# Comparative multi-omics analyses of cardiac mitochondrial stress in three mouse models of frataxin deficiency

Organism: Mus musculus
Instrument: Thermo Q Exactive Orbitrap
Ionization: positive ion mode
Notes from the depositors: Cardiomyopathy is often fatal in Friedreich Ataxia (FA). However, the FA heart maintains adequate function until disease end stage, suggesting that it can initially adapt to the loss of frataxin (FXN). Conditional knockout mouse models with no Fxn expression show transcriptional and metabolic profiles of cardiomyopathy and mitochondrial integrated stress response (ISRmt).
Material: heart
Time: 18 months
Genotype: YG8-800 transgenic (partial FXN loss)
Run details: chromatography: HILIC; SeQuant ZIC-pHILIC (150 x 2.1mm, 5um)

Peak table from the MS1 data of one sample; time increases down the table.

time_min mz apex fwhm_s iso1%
0.45 158.096 3.3e5 67 -
0.48 88.112 4.9e4 57 -
0.52 178.134 2.5e4 32 -
0.56 153.066 3.0e4 36 -
0.83 101.107 2.5e4 35 -
0.85 130.122 7.9e4 36 10
1.12 153.066 2.7e4 5 -
1.37 115.123 5.0e4 26 -
1.71 292.035 2.7e4 75 -
1.73 153.066 3.1e4 29 -
1.75 128.953 1.6e5 84 -
1.77 680.479 3.2e4 8 49
1.77 663.452 2.6e4 7 -
1.80 610.183 6.2e4 12 50
1.80 686.201 3.8e4 13 -
1.80 554.175 3.6e4 11 41
1.80 537.165 3.4e4 13 -
1.82 832.239 2.5e4 16 69
1.84 434.312 4.2e5 11 25
1.84 398.240 1.2e5 11 15
1.84 449.348 1.0e5 11 29
1.84 768.537 4.3e4 8 56
1.84 414.214 3.1e4 12 -
1.86 421.316 1.0e5 11 25
1.86 473.264 5.3e4 9 27
1.88 432.237 1.3e5 13 26
1.88 415.210 9.5e4 13 30
1.91 316.320 1.1e5 12 19
1.93 243.182 1.2e5 10 24
1.93 404.206 8.5e4 12 -
1.93 291.216 5.3e4 8 -
1.93 170.129 3.8e4 24 -
1.93 445.232 3.2e4 8 -
1.95 205.143 4.4e5 9 9
1.95 288.289 2.3e5 14 18
1.95 485.358 1.1e5 12 34
1.95 387.179 7.5e4 9 -
1.95 195.138 5.9e4 9 -
1.95 300.180 2.9e4 8 -
1.97 222.169 2.1e5 8 -
1.97 230.174 7.9e4 8 -
1.97 371.180 7.3e4 8 -
1.97 80.948 6.5e4 82 -
1.97 213.148 5.3e4 6 -
1.97 87.044 5.0e4 10 -
1.97 324.237 4.0e4 6 -
1.97 385.298 3.0e4 5 -
1.97 258.170 2.8e4 5 -
1.97 302.196 2.6e4 6 -
1.97 157.122 2.5e4 5 -
1.99 233.174 2.8e5 9 14
1.99 331.208 9.1e4 5 -
1.99 231.133 9.0e4 6 -
1.99 308.242 7.9e4 8 -
1.99 277.099 6.2e4 5 -
1.99 244.153 5.6e4 6 -
1.99 279.179 4.4e4 6 -
1.99 101.059 4.4e4 6 -
1.99 252.179 4.1e4 4 -
1.99 251.163 3.9e4 5 -
1.99 81.046 3.4e4 6 -
2.03 326.253 3.2e5 10 -
2.03 474.233 2.4e5 9 -
2.03 384.295 1.5e5 10 -
2.03 238.164 1.1e5 10 -
2.03 266.159 1.0e5 5 -
2.03 154.077 8.6e4 17 -
2.05 191.164 2.1e5 11 -
2.05 141.010 1.6e5 8 -
2.05 209.063 1.5e5 10 -
2.07 207.159 4.1e5 8 -
2.07 234.133 4.1e5 10 -
2.07 239.114 4.0e5 5 -
2.07 299.983 3.8e5 7 -
2.07 224.185 2.1e5 8 -
2.07 417.230 2.1e5 13 -
2.07 186.995 6.4e4 7 -
2.07 173.081 6.2e4 6 -
2.07 684.438 6.1e4 12 -
2.07 470.044 6.1e4 5 -
2.09 210.057 4.6e5 18 -
2.09 491.185 3.8e5 10 42
2.09 151.030 3.3e5 13 -
2.09 273.167 3.2e5 10 -
2.09 116.061 2.5e5 7 -
2.09 268.211 2.2e5 7 -
2.09 237.091 1.5e5 10 -
2.09 372.221 1.5e5 6 -
2.09 219.122 1.3e5 4 -
2.09 608.384 8.1e4 8 -
2.09 115.051 7.1e4 13 -
2.09 168.081 6.6e4 16 -
2.09 113.059 6.2e4 16 -
2.11 115.053 3.5e5 13 -
2.11 154.023 2.1e5 12 -
2.11 238.993 1.8e5 10 -
2.11 190.049 1.5e5 15 -
2.11 209.063 8.3e4 7 -
2.13 165.046 4.0e5 13 -
2.13 235.089 2.4e5 12 -
2.13 128.061 2.1e5 12 -
2.13 648.377 1.7e5 9 -
2.13 153.069 1.6e5 11 -
2.13 129.069 1.5e5 15 -
2.13 137.014 6.7e4 13 -
2.13 182.036 5.7e4 14 -
2.15 238.072 3.6e5 11 -
2.15 347.203 3.0e5 11 -
2.15 191.043 1.7e5 18 -
2.15 138.994 7.7e4 18 -
2.15 211.132 7.1e4 10 -
2.15 153.027 5.4e4 18 -
2.15 101.037 4.7e4 11 -
2.17 123.055 4.2e5 22 -
2.17 167.007 1.5e5 18 -
2.17 342.248 1.4e5 10 -
2.17 177.046 1.1e5 15 -
2.19 325.221 3.8e5 11 -
2.19 146.117 2.7e5 7 -
2.19 248.082 2.3e5 12 -
2.19 521.256 1.0e5 7 -
2.19 186.112 6.0e4 6 -
2.22 560.326 4.4e5 14 28
2.22 564.357 2.8e5 13 -
2.22 604.352 2.7e5 12 -
2.22 240.143 1.6e5 7 -
2.22 225.081 1.5e5 9 -
2.22 223.117 1.2e5 7 -
2.22 196.993 1.1e5 100 -
2.22 236.083 9.4e4 28 -
2.22 222.068 5.3e4 14 -
2.24 209.138 1.8e5 6 -
2.24 180.102 1.6e5 10 -
2.24 437.235 1.3e5 9 -
2.24 183.101 8.4e4 4 -
2.24 481.260 6.8e4 5 -
2.26 206.073 3.2e5 11 -
2.26 196.117 1.3e5 6 -
2.26 415.253 1.2e5 9 -
2.26 179.091 1.1e5 6 -
2.26 362.216 8.0e4 4 -
2.26 226.164 7.9e4 5 -
2.26 140.026 6.9e4 18 -
2.26 223.154 6.5e4 7 -
2.26 227.078 5.6e4 6 -
2.26 488.223 3.5e4 6 -
2.26 149.117 2.8e4 9 -
2.28 472.274 4.5e5 10 28
2.28 210.169 3.8e5 7 -
2.28 215.125 3.3e5 9 -
2.28 182.154 1.9e5 11 -
2.28 164.074 1.9e5 7 -
2.28 117.091 1.1e5 7 -
2.28 122.096 1.0e5 10 -
2.28 453.208 8.1e4 9 -
2.28 359.027 7.5e4 7 -
2.28 208.069 7.4e4 7 -
2.28 477.229 7.0e4 9 -
2.28 139.075 6.3e4 6 -
2.28 476.223 6.0e4 10 -
2.28 433.203 5.7e4 10 -
2.28 334.933 5.5e4 7 -
2.28 228.195 4.5e4 13 -
2.30 318.001 3.5e5 9 12
2.30 393.208 3.1e5 9 -
2.30 276.975 1.7e5 9 -
2.30 409.182 1.7e5 7 -
2.30 267.064 1.2e5 5 -
2.30 203.139 8.9e4 6 -
2.30 206.057 7.8e4 5 -
2.30 225.099 5.7e4 6 -
2.30 158.117 5.2e4 19 -
2.30 610.183 5.0e4 18 -
2.32 428.248 2.9e5 11 21
2.32 156.138 1.6e5 14 -
2.32 182.057 8.5e4 7 -
2.32 530.961 8.0e4 6 -
2.32 165.031 7.9e4 6 -
2.32 182.138 7.2e4 6 -
2.32 135.101 6.9e4 9 -
2.32 411.221 4.2e4 8 -
2.32 153.054 4.2e4 6 -
2.32 327.227 3.8e4 9 -
2.32 163.075 3.4e4 25 -
2.34 165.112 1.9e5 8 -
2.34 218.175 1.3e5 10 -
2.34 199.180 1.2e5 58 -
2.34 237.105 9.5e4 15 -
2.34 420.258 9.3e4 15 -
2.34 204.138 9.3e4 13 -
2.34 212.164 8.6e4 9 -
2.34 284.206 7.5e4 9 -
2.34 388.233 6.8e4 8 -
2.34 219.113 6.0e4 9 -
2.34 239.138 5.5e4 15 -
2.34 292.948 5.1e4 7 -
2.34 157.133 4.5e4 279 -
2.34 214.983 3.7e4 63 -
2.34 314.180 3.5e4 6 -
2.34 176.107 2.8e4 6 -
